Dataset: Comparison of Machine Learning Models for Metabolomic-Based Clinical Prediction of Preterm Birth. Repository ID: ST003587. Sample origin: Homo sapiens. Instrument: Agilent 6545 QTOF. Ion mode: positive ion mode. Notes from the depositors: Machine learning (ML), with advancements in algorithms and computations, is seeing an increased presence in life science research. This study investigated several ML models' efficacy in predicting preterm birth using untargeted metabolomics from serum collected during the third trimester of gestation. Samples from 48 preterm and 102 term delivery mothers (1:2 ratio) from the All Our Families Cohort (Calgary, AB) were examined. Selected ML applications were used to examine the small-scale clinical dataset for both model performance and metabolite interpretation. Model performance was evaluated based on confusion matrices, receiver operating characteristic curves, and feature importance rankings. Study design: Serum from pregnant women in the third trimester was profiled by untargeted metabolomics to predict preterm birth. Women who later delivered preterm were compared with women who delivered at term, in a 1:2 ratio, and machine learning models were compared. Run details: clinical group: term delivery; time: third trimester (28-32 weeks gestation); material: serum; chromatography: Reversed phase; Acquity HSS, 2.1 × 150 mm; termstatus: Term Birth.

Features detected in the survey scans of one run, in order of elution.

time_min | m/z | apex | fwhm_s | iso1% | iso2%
5.26 | 130.123 | 4.2e3 | 4 | 7 | -
5.26 | 283.114 | 3.1e3 | 4 | 13 | -
5.26 | 207.158 | 2.5e3 | 11 | 14 | -
5.26 | 205.083 | 2.1e3 | 6 | - | -
5.26 | 284.184 | 6.3e2 | 5 | - | -
5.27 | 428.228 | 8.3e2 | 3 | 47 | -
5.28 | 123.057 | 2.1e3 | 9 | - | -
5.28 | 301.124 | 8.3e2 | 3 | - | -
5.29 | 321.130 | 3.9e3 | 7 | 15 | -
5.29 | 295.150 | 2.8e3 | 12 | 15 | -
5.29 | 386.239 | 8.3e2 | 4 | - | -
5.30 | 353.119 | 1.5e3 | 4 | - | -
5.30 | 497.308 | 6.4e2 | 7 | - | -
5.30 | 271.151 | 2.9e3 | 5 | 11 | -
5.30 | 429.171 | 1.7e3 | 6 | 19 | -
5.32 | 239.126 | 1.8e3 | 4 | - | -
5.33 | 449.233 | 8.7e2 | 8 | - | -
5.33 | 327.140 | 1.5e3 | 4 | - | -
5.33 | 288.125 | 7.1e2 | 4 | - | -
5.33 | 287.124 | 6.7e2 | 4 | - | -
5.34 | 257.135 | 1.7e3 | 3 | - | -
5.34 | 186.148 | 1.3e3 | 4 | - | -
5.34 | 450.241 | 7.7e2 | 3 | - | -
5.35 | 267.155 | 3.8e3 | 4 | 16 | -
5.35 | 479.281 | 3.5e3 | 7 | 20 | -
5.35 | 223.094 | 3.3e3 | 8 | 13 | -
5.35 | 231.023 | 1.3e3 | 3 | - | -
5.35 | 123.518 | 5.9e2 | 3 | - | -
5.35 | 149.044 | 1.7e3 | 3 | - | -
5.36 | 245.114 | 1.9e3 | 3 | - | -
5.36 | 200.127 | 1.2e3 | 3 | - | -
5.36 | 265.104 | 9.3e2 | 6 | - | -
5.37 | 293.134 | 1.5e3 | 8 | 17 | -
5.37 | 190.075 | 6.9e2 | 5 | - | -
5.38 | 215.065 | 4.2e3 | 10 | - | -
5.38 | 209.048 | 1.9e3 | 9 | - | -
5.38 | 243.119 | 1.3e3 | 4 | - | -
5.39 | 249.109 | 2.3e3 | 6 | 12 | -
5.39 | 163.073 | 7.2e2 | 3 | - | -
5.39 | 385.158 | 5.9e2 | 5 | - | -
